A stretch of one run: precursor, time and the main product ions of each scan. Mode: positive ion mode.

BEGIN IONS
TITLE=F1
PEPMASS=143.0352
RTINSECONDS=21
43.017 13
47.013 7
55.934 37
60.986 18
69.033 28
69.102 4
71.949 5
96.961 37
97.028 8
102.013 100
143.033 90
END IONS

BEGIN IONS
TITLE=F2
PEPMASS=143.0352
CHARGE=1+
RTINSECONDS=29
55.934 13
60.986 21
69.033 24
71.011 4
96.961 12
97.029 16
102.013 100
125.023 5
143.033 74
END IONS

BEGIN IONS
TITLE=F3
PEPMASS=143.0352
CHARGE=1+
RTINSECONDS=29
43.983 15
55.934 34
56.965 5
60.986 100
113.021 4
END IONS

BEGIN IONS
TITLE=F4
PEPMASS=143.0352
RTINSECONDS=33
53.939 10
55.935 14
57.947 4
60.986 52
69.033 8
96.960 32
97.028 12
102.013 88
143.034 100
END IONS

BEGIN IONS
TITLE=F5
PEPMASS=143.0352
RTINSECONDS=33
41.037 6
43.983 7
53.002 6
55.934 18
60.986 100
70.942 8
83.013 6
END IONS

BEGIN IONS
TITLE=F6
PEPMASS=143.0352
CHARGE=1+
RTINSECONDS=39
42.046 6
55.934 10
60.986 100
80.025 4
END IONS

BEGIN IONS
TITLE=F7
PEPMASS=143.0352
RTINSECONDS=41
41.038 12
43.983 4
55.934 17
60.986 100
113.022 5
END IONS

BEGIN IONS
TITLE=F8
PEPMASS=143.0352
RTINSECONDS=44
41.038 4
55.934 12
60.986 29
93.000 7
96.961 29
97.029 12
102.013 100
143.033 86
END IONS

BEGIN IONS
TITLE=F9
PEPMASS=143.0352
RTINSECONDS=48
53.939 4
55.933 13
60.986 12
69.033 27
71.014 4
83.013 12
84.958 6
85.064 4
96.961 16
97.027 6
98.972 14
102.013 100
143.033 89
END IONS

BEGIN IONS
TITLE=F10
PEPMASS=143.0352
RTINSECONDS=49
41.038 17
43.983 15
55.934 30
60.986 100
88.992 4
113.021 6
END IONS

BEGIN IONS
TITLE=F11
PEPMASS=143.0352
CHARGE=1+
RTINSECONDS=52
43.017 7
55.934 7
56.941 5
60.986 56
69.033 11
96.961 16
97.028 7
102.013 100
124.966 5
143.033 87
END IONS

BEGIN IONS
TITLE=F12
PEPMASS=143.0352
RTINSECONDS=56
43.983 30
55.934 18
56.934 9
60.985 100
END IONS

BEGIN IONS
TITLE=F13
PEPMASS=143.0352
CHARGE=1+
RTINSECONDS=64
42.009 8
51.022 12
52.030 4
55.934 10
56.963 5
60.986 100
END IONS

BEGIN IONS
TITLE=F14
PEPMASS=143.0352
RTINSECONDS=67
43.016 7
55.934 17
60.986 21
96.961 29
102.013 100
102.997 8
139.006 5
143.033 99
END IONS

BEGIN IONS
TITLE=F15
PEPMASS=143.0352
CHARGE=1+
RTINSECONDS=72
43.983 4
52.030 5
55.934 12
60.986 100
END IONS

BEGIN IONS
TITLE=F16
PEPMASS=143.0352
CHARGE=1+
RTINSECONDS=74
55.016 2
55.934 5
60.985 20
69.033 11
70.941 4
81.033 6
85.028 5
86.976 3
96.961 10
97.027 6
102.012 57
143.033 100
END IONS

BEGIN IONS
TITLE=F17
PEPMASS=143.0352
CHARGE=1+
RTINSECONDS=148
41.037 5
51.023 13
55.934 20
57.934 5
60.986 100
END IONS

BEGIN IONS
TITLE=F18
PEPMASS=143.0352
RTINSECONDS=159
41.037 4
53.939 3
55.017 5
59.940 5
60.986 14
69.033 13
78.985 5
83.013 2
96.961 6
97.029 5
102.013 52
143.033 100
END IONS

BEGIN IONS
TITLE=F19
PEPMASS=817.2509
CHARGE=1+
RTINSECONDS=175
132.880 43
211.986 18
226.040 33
281.862 14
318.061 36
323.043 96
334.065 34
337.063 36
368.033 44
368.063 29
377.077 57
409.073 27
423.108 62
436.055 100
456.094 25
481.094 35
481.122 20
497.086 31
500.093 36
533.124 15
570.132 42
597.178 83
601.153 32
607.128 55
615.167 37
625.176 22
627.156 16
682.194 69
712.212 68
722.188 34
752.201 65
757.229 25
799.258 18
802.153 28
813.819 14
817.251 89
END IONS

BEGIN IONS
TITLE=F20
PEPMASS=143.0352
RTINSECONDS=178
55.015 3
55.934 11
60.986 9
72.081 3
85.064 4
96.960 5
102.012 43
124.966 4
143.033 100
END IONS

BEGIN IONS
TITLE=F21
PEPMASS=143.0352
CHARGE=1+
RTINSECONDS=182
41.037 2
60.986 15
69.033 9
96.960 10
97.029 18
102.013 33
102.968 2
143.033 100
END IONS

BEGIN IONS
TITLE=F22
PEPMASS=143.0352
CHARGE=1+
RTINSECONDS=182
43.017 17
43.983 8
50.014 8
51.021 12
59.929 13
60.986 100
67.017 9
END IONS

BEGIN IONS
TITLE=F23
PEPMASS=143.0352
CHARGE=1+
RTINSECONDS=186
43.019 21
43.983 20
55.934 11
60.986 100
67.018 9
END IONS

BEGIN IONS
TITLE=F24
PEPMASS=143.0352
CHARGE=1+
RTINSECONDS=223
41.037 7
55.018 3
55.934 9
60.986 29
69.033 15
70.950 9
71.013 3
83.011 9
96.960 16
97.027 5
98.972 4
102.013 59
113.024 3
143.034 100
END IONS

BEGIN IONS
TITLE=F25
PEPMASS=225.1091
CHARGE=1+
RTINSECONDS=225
56.942 4
84.959 64
92.983 42
93.071 100
107.048 84
109.995 36
121.105 10
153.914 9
161.108 9
196.953 31
207.114 29
END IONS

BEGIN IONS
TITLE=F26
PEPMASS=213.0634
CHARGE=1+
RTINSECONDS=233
55.933 7
81.032 3
84.959 17
85.002 1
111.136 1
140.972 5
142.966 12
195.056 1
213.065 100
END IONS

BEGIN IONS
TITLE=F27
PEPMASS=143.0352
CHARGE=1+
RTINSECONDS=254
41.038 3
43.016 3
60.986 16
69.033 12
82.015 3
96.961 4
102.013 60
143.034 100
END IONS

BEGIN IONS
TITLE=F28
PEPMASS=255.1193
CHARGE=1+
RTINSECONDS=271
70.981 30
157.108 12
181.856 8
182.081 23
207.091 6
209.108 100
209.242 10
END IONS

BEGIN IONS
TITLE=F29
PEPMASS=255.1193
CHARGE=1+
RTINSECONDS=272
55.934 15
109.084 26
209.105 100
237.116 5
238.247 6
END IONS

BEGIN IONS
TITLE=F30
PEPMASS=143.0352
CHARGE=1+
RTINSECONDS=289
43.041 11
51.022 4
58.005 4
60.986 100
66.009 6
71.012 7
113.021 5
END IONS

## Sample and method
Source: Aspergillus section Flavi
MS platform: Agilent Quadrupole Time-of-Flight LC/MS
Run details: material: agar culture plugs; extract: isopropanol:ethyl acetate (1:3) with 1% formic acid; medium: Czapek yeast agar (CYA); time: 7 days
Project: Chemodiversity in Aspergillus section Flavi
